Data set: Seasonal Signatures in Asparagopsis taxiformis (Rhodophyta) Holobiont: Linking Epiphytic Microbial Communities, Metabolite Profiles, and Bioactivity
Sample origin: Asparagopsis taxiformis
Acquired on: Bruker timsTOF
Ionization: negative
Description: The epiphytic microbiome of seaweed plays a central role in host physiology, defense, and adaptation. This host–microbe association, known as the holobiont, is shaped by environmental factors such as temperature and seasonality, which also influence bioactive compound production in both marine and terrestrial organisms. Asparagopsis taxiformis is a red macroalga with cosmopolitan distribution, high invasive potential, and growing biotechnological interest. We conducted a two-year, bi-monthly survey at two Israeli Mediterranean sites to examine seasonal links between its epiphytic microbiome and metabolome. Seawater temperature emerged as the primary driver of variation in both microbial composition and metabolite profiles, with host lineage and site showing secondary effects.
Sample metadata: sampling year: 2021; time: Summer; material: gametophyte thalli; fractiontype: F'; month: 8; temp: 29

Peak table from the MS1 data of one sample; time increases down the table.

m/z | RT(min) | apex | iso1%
400.6502 | 0.46 | 1.0e4 | -
291.0075 | 0.46 | 1.0e4 | -
404.6454 | 0.46 | 8.4e3 | -
276.8198 | 0.46 | 7.7e3 | -
113.0225 | 0.46 | 7.6e3 | -
161.0454 | 0.46 | 7.3e3 | -
174.9314 | 0.46 | 5.6e3 | -
300.8029 | 0.46 | 5.3e3 | -
296.8076 | 0.46 | 4.9e3 | -
182.8248 | 0.49 | 8.4e5 | -
180.8269 | 0.49 | 4.2e5 | -
184.8227 | 0.49 | 4.1e5 | -
333.0190 | 0.49 | 3.3e5 | 10
436.9249 | 0.49 | 2.9e5 | 10
160.9219 | 0.49 | 2.2e5 | 2
138.8751 | 0.49 | 1.6e5 | -
434.9269 | 0.49 | 1.6e5 | 10
136.8774 | 0.49 | 1.2e5 | -
392.9752 | 0.49 | 1.1e5 | 11
289.0697 | 0.49 | 1.0e5 | 10
381.0051 | 0.49 | 1.0e5 | 10
390.9775 | 0.49 | 8.9e4 | 9
305.0231 | 0.49 | 8.3e4 | 9
242.9250 | 0.49 | 6.8e4 | -
244.9230 | 0.49 | 6.2e4 | -
691.0251 | 0.49 | 5.5e4 | 20
240.7835 | 0.49 | 5.4e4 | -
110.9757 | 0.49 | 4.4e4 | -
242.7812 | 0.49 | 3.9e4 | -
163.8964 | 0.49 | 3.9e4 | -
140.8724 | 0.49 | 3.8e4 | -
540.8310 | 0.49 | 3.8e4 | -
165.8944 | 0.49 | 3.7e4 | -
538.8330 | 0.49 | 3.5e4 | -
344.6895 | 0.49 | 3.5e4 | -
324.9280 | 0.49 | 3.3e4 | -
387.0258 | 0.49 | 3.3e4 | -
326.9260 | 0.49 | 3.1e4 | -
689.0273 | 0.49 | 2.9e4 | -
342.6918 | 0.49 | 2.8e4 | -
220.8783 | 0.49 | 2.8e4 | -
266.8258 | 0.49 | 2.7e4 | -
346.8306 | 0.49 | 2.5e4 | -
238.7856 | 0.49 | 2.4e4 | -
417.0198 | 0.49 | 2.3e4 | -
494.8830 | 0.49 | 2.3e4 | -
415.0218 | 0.49 | 2.3e4 | -
218.8805 | 0.49 | 2.1e4 | -
322.7862 | 0.49 | 1.9e4 | -
124.9912 | 0.49 | 1.9e4 | -
408.9289 | 0.49 | 1.9e4 | -
406.9309 | 0.49 | 1.8e4 | -
647.0760 | 0.49 | 1.8e4 | -
496.8809 | 0.49 | 1.7e4 | -
518.9252 | 0.49 | 1.6e4 | -
346.6874 | 0.49 | 1.6e4 | -
211.8827 | 0.49 | 1.6e4 | -
347.0282 | 0.49 | 1.6e4 | -
428.8333 | 0.49 | 1.5e4 | -
103.0037 | 0.49 | 1.4e4 | -
371.0725 | 0.49 | 1.4e4 | -
148.9043 | 0.49 | 1.4e4 | -
298.7421 | 0.49 | 1.4e4 | -
645.0780 | 0.49 | 1.4e4 | -
146.9064 | 0.49 | 1.3e4 | -
204.9116 | 0.49 | 1.3e4 | -
196.8335 | 0.49 | 1.3e4 | -
324.7840 | 0.49 | 1.2e4 | -
206.9102 | 0.49 | 1.2e4 | -
348.8289 | 0.49 | 1.2e4 | -
642.7387 | 0.49 | 1.2e4 | -
300.7397 | 0.49 | 1.2e4 | -
598.7891 | 0.49 | 1.2e4 | -
542.8290 | 0.49 | 1.2e4 | -
536.8351 | 0.49 | 1.2e4 | -
492.8859 | 0.49 | 1.1e4 | -
469.0292 | 0.49 | 1.0e4 | -
349.0249 | 0.49 | 1.0e4 | -
340.6938 | 0.49 | 9.2e3 | -
516.9256 | 0.49 | 8.9e3 | -
244.7788 | 0.49 | 8.3e3 | -
194.8360 | 0.49 | 8.1e3 | -
267.8028 | 0.49 | 8.0e3 | -
132.9270 | 0.49 | 7.9e3 | -
520.9254 | 0.49 | 7.4e3 | -
474.9779 | 0.49 | 7.0e3 | -
222.8760 | 0.49 | 6.8e3 | -
792.9329 | 0.49 | 6.8e3 | -
794.9301 | 0.49 | 5.9e3 | -
228.9095 | 0.49 | 5.6e3 | -
477.1191 | 0.49 | 5.4e3 | -
198.8309 | 0.49 | 5.2e3 | -
600.7871 | 0.49 | 5.2e3 | -
172.8430 | 0.52 | 3.5e6 | 1
126.9049 | 0.52 | 2.7e6 | -
170.8449 | 0.52 | 1.8e6 | 1
218.8310 | 0.52 | 9.4e5 | -
216.8328 | 0.52 | 7.8e5 | 2
220.8291 | 0.52 | 5.5e5 | -
214.8349 | 0.52 | 4.0e5 | -
128.8932 | 0.52 | 1.9e5 | -
264.8197 | 0.52 | 1.5e5 | -
262.8214 | 0.52 | 1.5e5 | -
230.8111 | 0.52 | 1.4e5 | -
228.8132 | 0.52 | 1.3e5 | -
318.7411 | 0.52 | 6.5e4 | -
320.7390 | 0.52 | 6.2e4 | -
130.8905 | 0.52 | 4.6e4 | -
404.7805 | 0.52 | 4.4e4 | -
406.7784 | 0.52 | 4.1e4 | -
210.0079 | 0.52 | 3.5e4 | -
323.8370 | 0.52 | 3.0e4 | -
322.7368 | 0.52 | 2.6e4 | -
482.9135 | 0.52 | 2.4e4 | -
484.9110 | 0.52 | 2.4e4 | -
316.7431 | 0.52 | 2.3e4 | -
507.1929 | 0.52 | 2.3e4 | 18
208.9084 | 0.52 | 1.8e4 | -
369.8252 | 0.52 | 1.7e4 | -
184.8636 | 0.52 | 1.6e4 | -
371.8233 | 0.52 | 1.6e4 | -
321.8391 | 0.52 | 1.5e4 | -
402.7830 | 0.52 | 1.5e4 | -
325.8351 | 0.52 | 1.5e4 | -
408.7764 | 0.52 | 1.5e4 | -
332.7195 | 0.52 | 1.3e4 | -
121.0295 | 0.52 | 1.3e4 | -
146.9490 | 0.52 | 1.1e4 | -
204.8966 | 0.52 | 1.0e4 | -
120.9095 | 0.52 | 9.9e3 | -
202.8985 | 0.52 | 9.5e3 | -
118.9114 | 0.52 | 9.3e3 | -
101.0607 | 0.52 | 8.9e3 | -
458.9050 | 0.52 | 8.1e3 | -
216.0879 | 0.52 | 8.0e3 | -
252.7993 | 0.52 | 7.3e3 | -
190.8983 | 0.52 | 7.1e3 | -
330.7211 | 0.52 | 6.8e3 | -
609.0999 | 0.52 | 6.8e3 | -
192.8965 | 0.52 | 6.7e3 | -
611.0979 | 0.52 | 6.7e3 | -
267.0739 | 0.52 | 6.5e3 | -
334.7176 | 0.52 | 6.3e3 | -
562.8125 | 0.52 | 5.9e3 | -
344.7439 | 0.52 | 5.6e3 | -
434.6270 | 0.52 | 5.3e3 | -
516.8643 | 0.52 | 5.0e3 | -
589.1954 | 0.52 | 4.9e3 | -
460.9026 | 0.52 | 4.4e3 | -
355.0008 | 0.55 | 2.6e4 | -
356.9987 | 0.55 | 2.4e4 | -
242.8333 | 0.55 | 9.4e3 | -
311.0515 | 0.55 | 8.6e3 | -
358.7381 | 0.55 | 6.2e3 | -
360.7364 | 0.55 | 5.7e3 | -
198.8841 | 0.55 | 5.5e3 | -
142.9170 | 0.55 | 5.4e3 | -
335.0847 | 0.58 | 3.0e4 | 22
247.9791 | 0.58 | 2.1e4 | -
283.0289 | 0.58 | 1.5e4 | -
222.9287 | 0.58 | 1.3e4 | -
220.9307 | 0.58 | 1.2e4 | -
318.9320 | 0.58 | 1.1e4 | -
176.9813 | 0.58 | 7.7e3 | -
294.6888 | 0.58 | 6.8e3 | -
296.6868 | 0.58 | 6.2e3 | -
201.0255 | 0.61 | 2.1e5 | 18
187.0098 | 0.61 | 2.0e4 | -
159.0149 | 0.61 | 2.0e4 | 16
143.0202 | 0.61 | 9.9e3 | -
275.0750 | 0.61 | 5.5e3 | -
343.0372 | 0.64 | 1.2e4 | 38
157.0356 | 0.64 | 1.1e4 | -
202.9875 | 0.64 | 7.8e3 | -
342.6751 | 0.64 | 7.6e3 | -
359.0149 | 0.64 | 7.2e3 | -
301.0267 | 0.64 | 5.4e3 | -
340.6767 | 0.64 | 5.1e3 | -
344.6733 | 0.64 | 4.6e3 | -
174.9925 | 0.67 | 1.5e4 | -
217.0030 | 0.70 | 8.0e4 | 8
380.7138 | 0.70 | 2.3e4 | -
392.6603 | 0.70 | 4.6e3 | -
276.7992 | 0.72 | 1.3e5 | -
390.6616 | 0.72 | 9.8e3 | -
170.9436 | 0.72 | 9.6e3 | -
168.9464 | 0.74 | 1.5e4 | -
388.6630 | 0.74 | 6.5e3 | -
436.6485 | 0.82 | 1.5e4 | -
438.6490 | 0.86 | 2.5e4 | -
440.6444 | 0.89 | 9.8e3 | -
188.9052 | 0.91 | 1.2e4 | -
226.8302 | 0.93 | 1.3e4 | -
563.5532 | 0.99 | 6.0e3 | -
141.0167 | 3.12 | 5.5e3 | -
222.9148 | 3.98 | 4.5e3 | -
194.9058 | 4.10 | 4.5e3 | -
358.7378 | 4.41 | 5.4e3 | -
360.7360 | 4.46 | 5.2e3 | -
242.1760 | 4.78 | 5.5e3 | -
